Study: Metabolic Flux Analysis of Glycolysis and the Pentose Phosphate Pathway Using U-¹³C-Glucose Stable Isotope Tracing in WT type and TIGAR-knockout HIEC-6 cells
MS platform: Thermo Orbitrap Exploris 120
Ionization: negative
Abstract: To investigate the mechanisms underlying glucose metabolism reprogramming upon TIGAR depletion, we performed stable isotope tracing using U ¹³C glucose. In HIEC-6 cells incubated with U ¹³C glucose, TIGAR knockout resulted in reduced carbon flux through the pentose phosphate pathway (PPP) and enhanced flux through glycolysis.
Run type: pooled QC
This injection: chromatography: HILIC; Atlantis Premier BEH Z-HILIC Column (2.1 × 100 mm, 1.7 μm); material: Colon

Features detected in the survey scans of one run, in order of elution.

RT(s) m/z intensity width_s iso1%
496 203.023 3.0e4 12 -
497 73.029 2.2e5 8 -
497 176.896 4.4e5 2 -
497 154.947 3.3e5 6 -
497 112.986 1.6e5 95 -
498 134.897 3.2e4 2 -
498 211.919 1.3e5 56 -
498 435.947 3.4e4 14 -
499 120.032 1.5e5 6 -
499 194.900 1.0e5 12 -
499 116.972 2.2e5 17 -
499 99.926 2.4e5 12 -
501 76.970 5.2e4 3 -
501 353.943 5.1e4 58 -
501 209.155 2.1e5 19 -
502 189.882 3.5e4 24 -
502 154.947 3.1e5 1 -
502 73.029 2.2e5 2 -
502 112.052 2.0e5 14 -
502 195.910 2.9e4 6 -
502 161.022 3.2e4 5 -
502 172.958 2.4e5 2 -
503 214.859 1.7e5 1 -
503 146.966 1.5e5 19 -
503 219.942 2.9e4 31 -
503 229.930 3.3e5 197 -
503 154.947 3.2e5 4 -
504 172.958 2.3e5 7 -
504 120.032 1.7e5 9 -
504 76.970 4.9e4 3 -
505 135.895 2.0e5 4 -
505 118.927 3.0e5 3 -
505 230.929 3.2e4 9 -
505 101.061 2.1e5 8 -
505 211.919 1.3e5 21 -
506 302.985 2.8e4 19 -
506 176.895 4.1e5 2 -
506 211.929 1.8e5 7 -
506 184.961 3.1e4 4 -
506 336.813 2.9e4 10 -
507 134.897 3.6e4 7 -
507 100.934 5.5e4 11 -
508 76.970 5.9e4 2 -
508 234.981 3.0e4 14 -
509 213.926 7.3e4 19 -
509 146.966 1.7e5 6 -
510 239.129 2.8e4 8 -
511 172.958 2.2e5 3 -
511 73.029 2.1e5 13 -
512 194.900 7.6e4 11 -
512 116.926 7.1e4 3 -
512 189.882 3.7e4 21 -
513 76.970 6.0e4 3 -
513 154.947 3.4e5 6 -
513 195.910 2.7e4 12 -
513 239.067 3.0e4 3 -
513 85.004 1.8e5 11 -
514 143.991 1.4e5 54 -
514 146.966 2.1e5 4 -
514 167.929 3.1e4 8 -
515 99.926 2.1e5 6 -
515 146.966 1.8e5 2 -
515 119.947 1.4e5 23 -
515 134.897 3.9e4 2 -
515 100.946 3.8e4 22 -
516 76.970 6.0e4 5 -
517 154.947 3.4e5 4 -
517 135.895 2.1e5 14 -
517 146.966 2.0e5 1 -
517 119.947 1.6e5 4 -
518 154.947 3.3e5 4 -
518 99.926 1.9e5 1 -
518 209.155 2.2e5 13 -
518 162.958 3.5e4 5 -
518 295.977 6.9e4 67 -
519 192.911 4.2e5 2 -
519 253.966 4.1e4 17 -
519 118.927 3.2e5 4 -
519 146.966 2.2e5 2 -
519 187.885 5.1e4 78 -
519 176.895 3.5e5 9 -
519 99.926 2.0e5 2 -
519 313.933 6.2e4 102 -
520 76.970 6.0e4 1 -
520 161.022 3.0e4 11 -
520 99.006 4.8e4 52 -
521 154.947 3.5e5 3 -
521 112.052 2.0e5 25 -
521 114.949 1.1e5 31 -
521 76.970 5.7e4 1 -
522 120.032 1.5e5 6 -
522 193.963 3.3e4 19 -
522 135.895 2.0e5 4 10
522 643.088 3.3e4 17 -
523 293.180 4.7e4 2 -
523 262.955 4.4e4 50 -
523 142.925 3.1e4 6 -
523 172.958 2.7e5 5 -
523 118.927 2.8e5 2 -
523 119.947 1.6e5 1 -
524 161.914 1.9e5 42 -
524 76.970 6.7e4 3 -
524 118.927 2.9e5 6 -
525 114.934 4.4e5 2 -
525 211.919 9.8e4 2 -
525 194.901 5.2e4 9 -
525 306.977 3.4e4 25 -
525 302.917 3.2e4 11 -
525 154.947 3.5e5 2 -
525 73.029 2.3e5 17 -
525 165.837 1.5e5 11 -
525 116.932 8.0e4 1 -
525 120.032 1.5e5 3 -
525 247.896 3.9e4 14 -
525 166.932 3.8e4 15 -
525 211.919 1.1e5 22 -
526 135.895 2.0e5 4 -
526 196.994 1.3e5 80 -
526 234.981 3.2e4 12 -
526 101.061 2.4e5 19 -
526 172.958 2.6e5 3 -
526 99.926 2.0e5 2 -
527 192.911 3.8e5 5 -
527 119.947 1.6e5 4 -
527 120.032 1.5e5 6 -
528 76.970 6.6e4 3 -
528 154.947 3.9e5 2 -
528 246.981 6.2e4 33 -
529 135.895 1.8e5 3 -
529 112.986 1.7e5 14 -
529 173.957 3.9e4 23 -
529 172.958 2.9e5 6 -
529 76.970 6.8e4 2 -
529 133.027 2.9e4 15 -
530 114.934 4.4e5 3 -
530 311.845 3.1e4 8 -
530 118.927 2.7e5 3 -
530 119.947 2.0e5 6 -
530 237.955 3.4e4 2 -
530 208.119 2.9e4 2 -
531 210.921 8.0e4 39 -
531 142.925 4.7e4 7 -
531 136.893 3.9e4 3 -
531 76.970 8.5e4 2 -
531 194.900 4.7e4 11 -
532 213.150 4.9e4 5 -
532 160.936 1.8e5 1 -
532 310.847 4.0e4 20 -
532 154.947 3.6e5 4 -
532 99.926 1.9e5 5 -
533 192.911 3.0e5 3 -
533 132.900 1.1e5 27 -
533 163.840 2.3e5 10 -
533 144.866 1.6e5 10 -
534 120.032 1.4e5 3 -
534 237.953 5.7e4 15 -
535 119.947 1.9e5 1 -
535 212.917 2.9e4 3 -
535 154.947 3.9e5 2 -
535 118.927 2.6e5 5 -
535 120.032 1.6e5 1 -
535 156.921 1.3e5 19 -
535 99.926 1.9e5 8 -
535 190.859 1.5e5 13 -
536 73.029 2.5e5 5 6
536 119.947 1.9e5 3 -
536 144.866 1.8e5 2 -
536 94.981 1.7e5 19 -
537 141.017 4.5e5 4 -
537 134.897 4.6e4 5 -
537 138.890 3.0e4 17 -
537 154.947 3.8e5 3 -
537 73.029 2.6e5 4 -
537 161.914 2.5e5 11 -
537 392.977 6.8e4 70 -
537 210.820 3.2e4 9 -
537 156.921 1.5e5 15 -
538 277.145 5.4e4 36 -
538 144.866 1.7e5 2 -
538 120.032 1.5e5 4 -
538 116.972 9.2e4 34 -
538 119.947 1.9e5 2 -
538 163.840 2.6e5 5 -
538 204.971 3.2e4 43 -
539 154.947 4.1e5 1 -
539 112.986 1.7e5 4 -
539 236.887 6.2e4 62 -
539 135.895 2.3e5 3 -
539 315.894 1.1e5 71 -
539 296.794 2.9e4 18 -
540 154.947 4.5e5 1 -
540 116.931 6.3e4 2 -
540 115.921 1.2e5 25 -
541 163.840 3.1e5 2 -
541 135.895 2.4e5 2 10
541 282.252 6.8e4 43 -
541 305.978 6.3e4 32 -
541 189.882 3.9e4 15 -
541 112.052 2.0e5 14 -
541 134.897 4.5e4 7 -
